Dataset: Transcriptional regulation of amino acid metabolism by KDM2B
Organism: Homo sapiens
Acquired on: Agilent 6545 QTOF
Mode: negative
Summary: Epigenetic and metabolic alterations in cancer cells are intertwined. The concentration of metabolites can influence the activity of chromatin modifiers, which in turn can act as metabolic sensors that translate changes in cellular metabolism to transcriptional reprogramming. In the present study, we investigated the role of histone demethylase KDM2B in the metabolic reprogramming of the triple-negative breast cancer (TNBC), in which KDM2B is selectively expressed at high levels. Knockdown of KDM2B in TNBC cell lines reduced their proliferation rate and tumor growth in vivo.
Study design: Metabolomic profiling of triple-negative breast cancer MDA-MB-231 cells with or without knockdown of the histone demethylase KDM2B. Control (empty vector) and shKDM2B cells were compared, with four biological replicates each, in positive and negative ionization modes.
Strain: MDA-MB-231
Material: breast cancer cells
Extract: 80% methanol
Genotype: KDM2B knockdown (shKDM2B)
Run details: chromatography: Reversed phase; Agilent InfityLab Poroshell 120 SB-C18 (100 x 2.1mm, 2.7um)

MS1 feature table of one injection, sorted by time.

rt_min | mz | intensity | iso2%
16.19 | 351.0477 | 5.1e4 | -
16.19 | 229.1809 | 4.9e4 | -
16.19 | 343.2129 | 4.4e4 | -
16.19 | 255.1965 | 4.1e4 | -
16.21 | 291.1606 | 7.0e4 | -
16.23 | 415.3188 | 3.4e5 | -
16.23 | 409.1094 | 3.9e4 | -
16.24 | 287.2232 | 1.6e5 | -
16.24 | 473.1042 | 6.3e4 | -
16.24 | 269.0059 | 4.2e4 | -
16.25 | 427.0997 | 2.2e5 | -
16.26 | 313.1577 | 7.6e4 | -
16.27 | 161.0231 | 4.5e4 | -
16.29 | 351.0087 | 5.6e4 | -
16.30 | 333.0805 | 1.0e5 | -
16.31 | 517.1286 | 6.4e4 | -
16.31 | 369.0359 | 4.1e4 | -
16.31 | 160.9754 | 3.9e4 | -
16.32 | 269.2125 | 2.3e5 | -
16.34 | 512.2995 | 1.1e5 | -
16.35 | 397.1385 | 9.7e4 | -
16.36 | 291.0657 | 1.6e5 | -
16.37 | 451.0392 | 3.7e4 | -
16.37 | 495.0280 | 3.7e4 | -
16.40 | 247.0280 | 2.5e5 | -
16.44 | 305.1764 | 5.8e4 | -
16.45 | 271.2281 | 2.5e5 | -
16.47 | 351.0475 | 5.4e4 | -
16.47 | 201.0219 | 5.1e4 | -
16.48 | 311.2232 | 1.3e5 | -
16.50 | 269.2125 | 3.6e5 | -
16.50 | 315.2177 | 4.5e4 | -
16.52 | 255.1964 | 1.0e5 | -
16.52 | 483.1085 | 8.3e4 | -
16.52 | 283.2276 | 5.3e4 | -
16.52 | 160.9753 | 4.3e4 | -
16.53 | 299.2225 | 2.2e5 | -
16.53 | 146.0304 | 4.5e4 | -
16.54 | 291.0078 | 1.5e5 | -
16.54 | 305.1870 | 5.4e4 | -
16.54 | 416.3384 | 3.8e4 | -
16.55 | 437.2913 | 5.1e4 | -
16.56 | 363.0722 | 4.2e4 | -
16.58 | 129.0200 | 4.6e4 | -
16.58 | 315.2546 | 4.2e4 | -
16.59 | 271.2281 | 2.9e5 | -
16.59 | 291.0657 | 1.6e5 | -
16.59 | 206.0498 | 9.7e4 | -
16.59 | 512.2994 | 9.5e4 | -
16.59 | 191.9316 | 3.7e4 | -
16.59 | 315.0280 | 3.6e4 | -
16.60 | 279.1635 | 7.7e4 | -
16.60 | 221.9466 | 3.7e4 | -
16.61 | 161.0232 | 4.8e4 | -
16.62 | 163.0388 | 8.9e4 | -
16.62 | 503.1309 | 5.8e4 | -
16.62 | 501.0368 | 4.2e4 | -
16.65 | 160.9752 | 4.6e4 | -
16.65 | 363.0722 | 3.8e4 | -
16.65 | 110.9838 | 3.8e4 | -
16.66 | 371.2437 | 4.6e4 | -
16.67 | 451.0024 | 4.2e4 | -
16.69 | 538.3155 | 6.2e4 | -
16.70 | 257.1759 | 6.8e4 | -
16.72 | 163.0387 | 8.4e4 | -
16.74 | 243.1963 | 1.4e5 | -
16.74 | 161.0232 | 4.6e4 | -
16.75 | 136.9901 | 9.5e4 | -
16.76 | 129.0199 | 5.3e4 | -
16.77 | 271.2282 | 2.9e5 | -
16.77 | 315.2544 | 1.9e5 | -
16.78 | 206.0165 | 9.4e4 | -
16.78 | 451.0385 | 4.2e4 | -
16.80 | 285.2436 | 6.4e4 | -
16.81 | 247.0585 | 2.2e5 | -
16.81 | 475.0210 | 3.8e4 | -
16.84 | 288.0770 | 4.9e4 | -
16.86 | 321.1744 | 7.7e4 | -
16.86 | 416.3385 | 4.9e4 | -
16.86 | 146.0111 | 4.1e4 | -
16.91 | 288.0769 | 5.4e4 | -
16.91 | 538.3157 | 4.5e4 | -
16.93 | 160.9753 | 4.6e4 | -
16.96 | 298.2468 | 8.9e4 | -
16.97 | 500.2791 | 1.6e5 | -
16.97 | 343.2491 | 4.7e4 | -
16.98 | 313.2391 | 2.6e5 | -
16.98 | 423.3270 | 4.3e4 | -
17.00 | 413.0051 | 4.0e4 | -
17.00 | 283.2277 | 3.9e4 | -
17.01 | 588.3306 | 6.4e4 | -
17.02 | 337.2002 | 4.5e4 | -
17.02 | 111.0187 | 4.2e4 | -
17.03 | 321.2108 | 4.5e4 | -
17.07 | 222.0250 | 3.6e4 | -
17.08 | 379.1567 | 9.2e4 | -
17.09 | 397.2269 | 2.3e5 | -
17.13 | 129.0199 | 5.1e4 | -
17.15 | 315.2539 | 1.2e5 | -
17.15 | 451.0380 | 4.6e4 | -
